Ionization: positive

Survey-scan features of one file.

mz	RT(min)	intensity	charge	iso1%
377.552	2.58	5.0e3	-	-
539.271	2.59	1.6e4	2	56
535.258	2.59	1.5e4	2	43
596.818	2.59	1.3e4	-	-
572.000	2.59	7.4e3	3	85
372.499	2.59	7.2e3	3	51
471.090	2.59	7.0e3	-	-
597.065	2.59	6.6e3	-	-
386.750	2.59	6.4e3	2	49
558.243	2.59	5.6e3	-	-
606.049	2.59	5.6e3	2	52
706.124	2.59	5.5e3	-	-
591.807	2.59	5.2e3	2	90
794.744	2.59	4.9e3	3	126
605.799	2.59	4.8e3	2	97
369.824	2.59	4.5e3	3	61
590.346	2.59	4.3e3	2	67
636.339	2.59	4.2e3	-	-
514.083	2.59	4.1e3	-	-
429.253	2.59	2.2e4	2	49
596.307	2.59	1.6e4	1	23
565.103	2.59	1.5e4	-	-
255.945	2.59	1.3e4	-	-
565.306	2.59	1.1e4	-	-
603.548	2.59	1.1e4	-	-
471.755	2.59	1.1e4	-	-
416.896	2.59	8.9e3	-	-
417.224	2.59	7.0e3	-	-
246.170	2.59	7.0e3	-	-
565.509	2.59	6.1e3	-	-
592.066	2.59	5.4e3	-	-
409.741	2.59	4.9e3	-	-
236.999	2.59	4.8e3	-	-
485.041	2.59	4.4e3	-	-
430.007	2.59	4.2e3	-	-
571.297	2.59	4.1e3	-	-
705.874	2.59	4.1e3	2	71
407.905	2.60	1.4e4	3	68
603.303	2.60	1.0e4	2	89
564.899	2.60	9.5e3	-	-
407.197	2.60	8.4e3	-	-
695.369	2.60	4.8e3	-	-
611.356	2.60	4.7e3	2	66
430.747	2.60	4.7e3	-	-
993.707	2.60	1.8e4	-	-
834.411	2.60	1.7e4	-	-
494.280	2.60	1.1e4	-	-
715.213	2.60	8.3e3	-	-
389.186	2.60	8.0e3	1	40
424.235	2.60	6.2e3	2	50
378.218	2.60	5.4e3	-	-
993.098	2.60	5.4e3	-	-
218.977	2.60	4.6e3	-	-
621.572	2.61	2.3e4	-	-
621.198	2.61	2.2e4	2	67
827.755	2.61	2.1e4	1	78
993.504	2.61	1.9e4	-	-
834.582	2.61	1.6e4	-	-
715.355	2.61	1.4e4	-	-
993.301	2.61	1.4e4	1	36
993.903	2.61	1.3e4	-	-
715.499	2.61	1.2e4	-	-
834.748	2.61	1.2e4	-	-
494.026	2.61	9.5e3	2	72
994.102	2.61	9.0e3	-	-
621.072	2.61	8.9e3	-	-
452.729	2.61	8.8e3	2	54
606.804	2.61	5.8e3	2	86
394.744	2.61	5.5e3	-	-
519.911	2.61	4.9e3	3	89
694.936	2.61	4.8e3	-	-
834.081	2.61	4.6e3	1	84
840.732	2.61	4.4e3	-	-
695.078	2.61	4.4e3	-	-
831.916	2.61	4.4e3	-	-
652.804	2.61	1.7e4	2	72
834.916	2.61	8.3e3	-	-
456.240	2.61	6.3e3	2	38
455.989	2.61	5.6e3	-	-
448.189	2.61	5.3e3	-	-
362.229	2.61	4.5e3	-	-
466.252	2.62	2.1e4	2	44
512.903	2.62	9.5e3	3	103
493.270	2.62	8.9e3	-	-
502.255	2.62	8.5e3	-	-
502.007	2.62	7.3e3	-	-
605.333	2.62	6.5e3	-	-
389.726	2.62	6.4e3	2	39
403.893	2.62	6.2e3	-	-
527.766	2.62	2.0e4	2	55
656.353	2.62	1.9e4	3	108
538.757	2.62	1.7e4	-	-
323.821	2.62	1.2e4	3	44
498.529	2.62	1.0e4	2	60
580.301	2.62	6.9e3	3	92
394.419	2.62	6.1e3	-	-
315.109	2.62	5.8e3	-	-
557.279	2.62	5.7e3	2	53
517.010	2.62	5.4e3	-	-
508.013	2.62	4.4e3	-	-
485.227	2.62	4.2e3	2	80
574.628	2.62	4.2e3	-	-
605.827	2.62	4.0e3	-	-
450.590	2.63	1.7e4	3	63
587.587	2.63	1.1e4	-	-
234.611	2.63	9.6e3	-	-
383.897	2.63	8.1e3	-	-
664.366	2.63	8.0e3	3	112
351.201	2.63	7.7e3	-	-
372.829	2.63	5.6e3	-	-
624.645	2.63	5.2e3	-	-
544.782	2.63	4.7e3	-	-
675.378	2.63	4.7e3	-	-
702.384	2.63	4.2e3	1	40
544.527	2.63	4.0e3	2	68
404.486	2.63	1.5e4	2	40
496.756	2.63	1.4e4	2	57
404.738	2.63	1.3e4	-	-
631.970	2.63	1.2e4	3	106
472.976	2.63	1.1e4	-	-
470.275	2.63	1.0e4	-	-
925.466	2.63	9.8e3	2	97
538.978	2.63	9.0e3	-	-
587.336	2.63	9.0e3	2	84
512.764	2.63	7.5e3	-	-
470.069	2.63	7.4e3	-	-
639.301	2.63	7.1e3	3	101
540.270	2.63	7.0e3	-	-
629.963	2.63	6.8e3	3	94
632.648	2.63	6.1e3	-	-
936.455	2.63	5.2e3	2	108
370.677	2.63	5.1e3	-	-
595.809	2.63	4.3e3	-	-
666.394	2.64	2.4e4	1	28
352.676	2.64	1.3e4	2	39
719.845	2.64	6.7e3	2	51
425.734	2.64	6.7e3	-	-
425.490	2.64	6.3e3	-	-
470.470	2.64	6.0e3	-	-
473.229	2.64	5.8e3	-	-
625.306	2.64	4.3e3	-	-
520.326	2.64	1.9e4	1	26
539.488	2.64	1.3e4	-	-
725.397	2.64	8.2e3	1	41
490.780	2.64	7.9e3	2	54
674.100	2.64	7.7e3	2	40
483.940	2.64	7.6e3	3	67
363.207	2.64	7.0e3	-	-
436.252	2.64	5.8e3	-	-
363.455	2.64	5.7e3	-	-
344.690	2.64	5.4e3	-	-
494.773	2.64	4.4e3	-	-
407.241	2.64	4.3e3	-	-
308.183	2.65	2.3e4	2	40
327.524	2.65	1.0e4	3	53
488.911	2.65	6.1e3	3	69
502.506	2.65	6.1e3	-	-
789.424	2.65	5.3e3	1	46
673.849	2.65	5.0e3	2	130
502.760	2.65	4.2e3	-	-
606.321	2.65	1.7e4	2	63
404.549	2.65	1.4e4	3	60
414.192	2.65	9.9e3	2	53
628.301	2.65	9.7e3	2	60
426.749	2.65	8.7e3	2	48
417.204	2.65	8.5e3	-	-
391.951	2.65	6.7e3	-	-
452.264	2.65	6.1e3	-	-
392.201	2.65	5.8e3	-	-
615.362	2.65	5.6e3	1	38
487.302	2.65	5.5e3	2	47
617.814	2.65	5.2e3	-	-
417.530	2.65	5.2e3	-	-
419.243	2.65	5.0e3	-	-
466.970	2.65	4.9e3	-	-
360.213	2.65	4.1e3	-	-
371.228	2.66	2.1e4	1	19
325.206	2.66	9.5e3	-	-
718.896	2.66	8.1e3	2	77
603.313	2.66	7.5e3	2	57
409.180	2.66	5.4e3	1	41
593.906	2.66	5.1e3	-	-
325.546	2.66	4.2e3	-	-
362.241	2.66	4.1e3	-	-
456.731	2.67	1.0e4	-	-
492.251	2.67	5.8e3	3	76
519.767	2.67	5.8e3	-	-
706.225	2.67	5.0e3	-	-
690.018	2.67	9.0e3	-	-
647.940	2.67	8.5e3	-	-
367.714	2.67	6.0e3	2	39
391.200	2.67	5.3e3	-	-
513.265	2.67	5.0e3	2	59
416.249	2.67	4.7e3	-	-
658.860	2.67	4.2e3	-	-
518.016	2.68	9.7e3	-	-
406.714	2.68	7.6e3	-	-
648.140	2.68	7.5e3	-	-
540.291	2.68	7.3e3	-	-
397.978	2.68	6.9e3	-	-
541.948	2.68	6.7e3	3	85
406.964	2.68	6.7e3	-	-
690.685	2.68	6.3e3	-	-
527.504	2.68	5.4e3	-	-
793.443	2.68	5.4e3	1	55
647.741	2.68	5.3e3	-	-
462.654	2.68	4.3e3	-	-
527.253	2.68	4.2e3	2	80
704.341	2.68	1.3e4	2	65
279.096	2.68	7.4e3	-	-
578.065	2.68	6.0e3	-	-
572.979	2.68	5.1e3	-	-
530.308	2.68	5.1e3	-	-
499.293	2.68	4.8e3	-	-
577.809	2.68	4.8e3	2	90
648.342	2.68	4.4e3	-	-
573.306	2.68	4.3e3	-	-
649.647	2.68	4.1e3	3	84
543.616	2.69	1.9e4	3	86
589.272	2.69	1.7e4	2	54
215.125	2.69	1.3e4	-	-
445.908	2.69	1.2e4	3	90
683.019	2.69	1.1e4	3	112
491.478	2.69	8.1e3	2	56
491.731	2.69	7.3e3	-	-
433.197	2.69	6.8e3	3	75
654.965	2.69	6.7e3	3	121
417.708	2.69	4.9e3	-	-
482.544	2.69	4.3e3	-	-
405.832	2.69	4.2e3	-	-
387.163	2.69	4.6e3	-	-
738.044	2.70	1.3e4	3	123
554.538	2.70	1.2e4	-	-
563.274	2.70	8.4e3	2	83
563.527	2.70	8.3e3	-	-
272.936	2.70	8.0e3	-	-
629.006	2.70	4.4e3	3	114
751.023	2.70	4.1e3	-	-
615.346	2.70	4.0e3	-	-
147.091	2.70	1.3e4	1	15
541.286	2.70	1.2e4	2	52
555.294	2.70	6.4e3	2	58
758.776	2.70	6.3e3	-	-
257.975	2.70	5.1e3	-	-
345.182	2.70	5.0e3	-	-
451.022	2.70	4.9e3	-	-
777.882	2.70	4.7e3	2	59
948.461	2.70	4.2e3	-	-
255.945	2.71	1.2e4	-	-
646.588	2.71	1.2e4	2	40
488.256	2.71	1.1e4	2	46
758.974	2.71	8.5e3	-	-
759.172	2.71	6.5e3	-	-
656.078	2.71	5.1e3	-	-
759.370	2.71	5.1e3	-	-
330.203	2.71	5.0e3	-	-
218.974	2.71	4.7e3	-	-
433.574	2.71	4.0e3	-	-
450.246	2.71	1.2e4	-	-
646.338	2.71	7.2e3	1	35
430.270	2.72	2.0e4	2	42
481.261	2.72	1.9e4	2	51
691.556	2.72	6.5e3	2	119
413.977	2.72	1.4e4	2	38
521.242	2.72	1.1e4	-	-
723.861	2.72	1.1e4	2	51
414.228	2.72	1.1e4	-	-
520.996	2.72	1.1e4	2	68
691.811	2.72	1.0e4	2	51
377.512	2.72	8.9e3	-	-
403.232	2.72	7.4e3	2	59
723.606	2.72	6.9e3	2	140
565.268	2.72	6.7e3	2	54
218.151	2.72	6.3e3	-	-
471.509	2.72	6.2e3	-	-
416.997	2.72	6.1e3	-	-
471.757	2.72	5.9e3	-	-
490.773	2.72	5.6e3	-	-
622.320	2.72	5.6e3	2	64
490.522	2.72	5.3e3	2	58
553.653	2.72	5.3e3	-	-
694.325	2.72	4.9e3	3	127
445.742	2.72	4.5e3	3	113
826.942	2.72	4.3e3	2	99
299.829	2.72	4.2e3	3	47
579.692	2.72	4.1e3	-	-
534.889	2.73	1.8e4	-	-
535.089	2.73	1.4e4	-	-
534.689	2.73	1.3e4	-	-
719.019	2.73	8.6e3	3	104
668.355	2.73	8.5e3	2	56
423.464	2.73	8.3e3	2	41
535.290	2.73	8.1e3	-	-
579.293	2.73	7.9e3	-	-
564.284	2.73	6.7e3	-	-
423.718	2.73	6.3e3	-	-
668.106	2.73	6.3e3	2	106
118.065	2.73	5.4e3	-	-
409.902	2.73	5.0e3	3	76
622.072	2.73	4.9e3	2	84
516.306	2.73	4.9e3	-	-
560.656	2.73	4.5e3	3	99
579.090	2.73	4.5e3	-	-
395.712	2.73	2.5e4	2	42
478.234	2.73	1.6e4	-	-
414.223	2.73	1.1e4	-	-
396.212	2.73	1.1e4	2	34
505.934	2.73	1.0e4	3	118
382.977	2.73	8.1e3	-	-
510.295	2.73	5.8e3	3	87
236.999	2.73	5.1e3	-	-
421.751	2.73	4.9e3	-	-
414.684	2.73	4.7e3	-	-
258.594	2.73	4.3e3	-	-
427.213	2.74	1.6e4	-	-
394.875	2.74	1.0e4	1	21
683.005	2.74	8.0e3	3	97
383.224	2.74	6.7e3	-	-
492.235	2.74	4.6e3	-	-
581.596	2.74	4.4e3	-	-
426.968	2.74	2.0e4	2	41
568.950	2.74	1.5e4	3	100
833.936	2.74	1.3e4	2	90
447.566	2.74	7.7e3	3	77
436.698	2.74	4.2e3	-	-
608.332	2.74	4.1e3	-	-
619.055	2.74	4.0e3	-	-
538.530	2.75	9.7e3	2	81
618.566	2.75	8.2e3	-	-
618.312	2.75	7.9e3	2	88
522.775	2.75	7.4e3	2	65
456.686	2.75	5.1e3	-	-
431.230	2.75	4.5e3	-	-
415.253	2.75	1.3e4	-	-
538.784	2.75	1.2e4	2	34
662.090	2.75	4.3e3	2	53
300.203	2.75	4.1e3	-	-
343.543	2.76	1.9e4	-	-
694.343	2.76	1.2e4	-	-
599.388	2.76	7.7e3	-	-
701.940	2.76	5.5e3	-	-
453.205	2.76	4.3e3	-	-
694.549	2.76	1.3e4	-	-
343.873	2.76	1.1e4	3	39
694.744	2.76	8.4e3	-	-
694.145	2.76	7.4e3	1	35
867.673	2.76	7.0e3	-	-
514.802	2.76	6.9e3	2	64
345.694	2.76	6.9e3	-	-
694.946	2.76	5.4e3	-	-
867.427	2.76	4.4e3	2	146
448.222	2.77	1.0e4	-	-
585.224	2.77	5.5e3	-	-
389.734	2.77	5.4e3	-	-
552.246	2.78	2.5e4	2	44
381.152	2.78	1.8e4	3	63
571.218	2.78	1.7e4	2	57
416.201	2.78	1.0e4	2	42
277.802	2.78	7.9e3	-	-
793.441	2.78	6.2e3	-	-
752.889	2.78	6.2e3	-	-
680.355	2.78	5.9e3	-	-
489.789	2.78	5.8e3	2	39
393.797	2.78	5.1e3	-	-
443.830	2.78	1.3e4	-	-
554.279	2.78	1.2e4	-	-
663.888	2.78	9.1e3	2	67
554.030	2.78	7.9e3	2	85
369.690	2.78	6.7e3	3	99
645.995	2.78	6.6e3	-	-
489.538	2.78	5.9e3	2	68
444.031	2.78	5.5e3	-	-
106.086	2.78	5.1e3	-	-
442.927	2.79	1.9e4	3	69
443.625	2.79	1.8e4	-	-
645.655	2.79	1.5e4	-	-
443.426	2.79	1.4e4	-	-
492.729	2.79	1.0e4	2	36
492.481	2.79	9.8e3	2	68
446.244	2.79	9.6e3	3	65
663.878	2.79	8.2e3	-	-
369.855	2.79	7.7e3	-	-
493.480	2.79	7.1e3	2	68
493.732	2.79	6.6e3	2	34
570.261	2.79	6.1e3	-	-
513.301	2.79	4.6e3	3	81
455.578	2.79	4.4e3	3	109
542.289	2.79	1.2e4	2	54
436.917	2.79	4.4e3	-	-
457.201	2.80	1.3e4	2	54
255.945	2.80	1.2e4	-	-
451.219	2.80	8.0e3	-	-
615.801	2.80	7.7e3	2	44
754.356	2.80	6.2e3	-	-
438.228	2.80	6.0e3	2	53
544.617	2.80	5.8e3	3	73
245.135	2.80	5.1e3	-	-
537.282	2.80	5.0e3	3	66
305.137	2.80	4.8e3	-	-
568.053	2.80	4.7e3	-	-
